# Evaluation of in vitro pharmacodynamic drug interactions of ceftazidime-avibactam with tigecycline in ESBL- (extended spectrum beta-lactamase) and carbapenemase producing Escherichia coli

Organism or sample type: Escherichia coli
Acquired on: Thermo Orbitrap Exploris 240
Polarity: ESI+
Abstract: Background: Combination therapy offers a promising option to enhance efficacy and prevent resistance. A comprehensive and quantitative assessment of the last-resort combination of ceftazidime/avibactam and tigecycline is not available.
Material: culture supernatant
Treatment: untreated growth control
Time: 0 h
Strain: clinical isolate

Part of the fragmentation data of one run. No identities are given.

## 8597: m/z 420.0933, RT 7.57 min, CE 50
strong (>30%): 121.8667 141.8761 270.1973 291.0509 420.0925

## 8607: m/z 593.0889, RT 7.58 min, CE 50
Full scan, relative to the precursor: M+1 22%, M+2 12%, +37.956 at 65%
strong (>30%): 80.0455 130.8419 159.9644 327.3580

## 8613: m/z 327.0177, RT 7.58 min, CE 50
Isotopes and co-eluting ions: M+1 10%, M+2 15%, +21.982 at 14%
strong (>30%): 73.0254 114.0550 139.9786 168.1022 182.1197 308.7876

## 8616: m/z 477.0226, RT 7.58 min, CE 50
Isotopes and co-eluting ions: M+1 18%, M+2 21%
strong (>30%): 74.0682 257.9934 277.0039 324.6859

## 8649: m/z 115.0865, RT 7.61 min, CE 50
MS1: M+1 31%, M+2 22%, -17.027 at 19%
strong (>30%): 70.0650
medium (5-30%): 115.0865

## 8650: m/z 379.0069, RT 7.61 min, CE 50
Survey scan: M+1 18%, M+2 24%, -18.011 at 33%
strong (>30%): 228.4227 295.0451
medium (5-30%): 53.3367 54.2449 62.3071 329.2810

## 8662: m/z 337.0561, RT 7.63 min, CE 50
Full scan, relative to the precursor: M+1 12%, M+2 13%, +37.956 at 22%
strong (>30%): 208.0136 228.4211 337.0569
medium (5-30%): 78.2979 94.2682 117.5579 134.5151 135.9794 167.3637 237.4373

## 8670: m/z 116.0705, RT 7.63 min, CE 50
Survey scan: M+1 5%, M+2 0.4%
strong (>30%): 70.0651
medium (5-30%): 116.0706

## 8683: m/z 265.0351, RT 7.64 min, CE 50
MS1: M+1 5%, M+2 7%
strong (>30%): 72.0807 120.0807
medium (5-30%): 103.0547 265.0345

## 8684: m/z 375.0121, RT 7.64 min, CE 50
strong (>30%): 228.4094
medium (5-30%): 66.4088 66.7918 84.0809 129.1027 228.4400 328.1557

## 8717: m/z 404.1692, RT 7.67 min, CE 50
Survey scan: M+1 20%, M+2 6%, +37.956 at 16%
strong (>30%): 84.0809 200.2355 202.7626 404.1719

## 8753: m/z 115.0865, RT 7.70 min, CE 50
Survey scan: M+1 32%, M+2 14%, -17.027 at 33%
strong (>30%): 70.0651
medium (5-30%): 115.0863

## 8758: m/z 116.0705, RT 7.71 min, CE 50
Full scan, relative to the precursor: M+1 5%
strong (>30%): 70.0651
medium (5-30%): 116.0706

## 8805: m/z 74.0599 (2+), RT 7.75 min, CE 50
strong (>30%): 56.0494 57.0334 74.0600
weak (<5%): 46.0650 52.3787 57.0698 94.7156 145.5669

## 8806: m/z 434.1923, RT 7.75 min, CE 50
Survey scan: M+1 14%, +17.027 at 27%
strong (>30%): 70.0651 81.1108 84.0806 91.0549 120.0806 157.0071 252.7879

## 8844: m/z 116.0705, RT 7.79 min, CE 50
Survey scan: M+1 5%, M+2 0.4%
strong (>30%): 70.0651
medium (5-30%): 116.0706

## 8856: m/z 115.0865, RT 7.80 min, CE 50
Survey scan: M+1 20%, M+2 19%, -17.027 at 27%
strong (>30%): 70.0650
medium (5-30%): 115.0863
weak (<5%): 97.0763

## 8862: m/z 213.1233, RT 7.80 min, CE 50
strong (>30%): 70.0651
medium (5-30%): 116.0706
weak (<5%): 213.1236

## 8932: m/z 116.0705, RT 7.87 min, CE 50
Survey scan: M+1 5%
strong (>30%): 70.0651
medium (5-30%): 116.0706

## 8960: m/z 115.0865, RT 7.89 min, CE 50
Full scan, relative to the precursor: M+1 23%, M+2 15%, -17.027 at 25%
strong (>30%): 70.0650
medium (5-30%): 115.0866

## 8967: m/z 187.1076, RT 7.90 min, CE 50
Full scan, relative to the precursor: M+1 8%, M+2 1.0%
strong (>30%): 70.0650
weak (<5%): 187.1076

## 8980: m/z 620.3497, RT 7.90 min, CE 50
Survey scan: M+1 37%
strong (>30%): 70.0649 86.0965 121.0674 217.7599 310.2965 423.3936 474.7068

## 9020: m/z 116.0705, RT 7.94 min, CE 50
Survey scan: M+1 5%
strong (>30%): 70.0651
medium (5-30%): 116.0706

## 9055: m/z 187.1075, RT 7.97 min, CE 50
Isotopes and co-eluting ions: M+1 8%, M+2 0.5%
strong (>30%): 70.0650
weak (<5%): 187.1074

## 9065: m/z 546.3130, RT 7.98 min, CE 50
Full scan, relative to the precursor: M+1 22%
strong (>30%): 63.0787 70.0649 86.0962 115.0233

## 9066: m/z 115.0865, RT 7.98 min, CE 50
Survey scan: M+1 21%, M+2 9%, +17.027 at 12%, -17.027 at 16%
strong (>30%): 70.0650
medium (5-30%): 115.0862
weak (<5%): 55.0542 98.0600

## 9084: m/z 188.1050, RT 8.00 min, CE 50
strong (>30%): 70.0651 71.0683

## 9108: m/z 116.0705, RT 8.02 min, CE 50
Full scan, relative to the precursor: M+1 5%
strong (>30%): 70.0650
medium (5-30%): 116.0705

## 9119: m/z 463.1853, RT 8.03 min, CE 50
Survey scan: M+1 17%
strong (>30%): 70.0649 228.4172
medium (5-30%): 53.3163 54.1995 56.7361 56.8886 141.6986 147.0112 149.6357 173.3427

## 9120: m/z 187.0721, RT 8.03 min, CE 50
strong (>30%): 70.0650
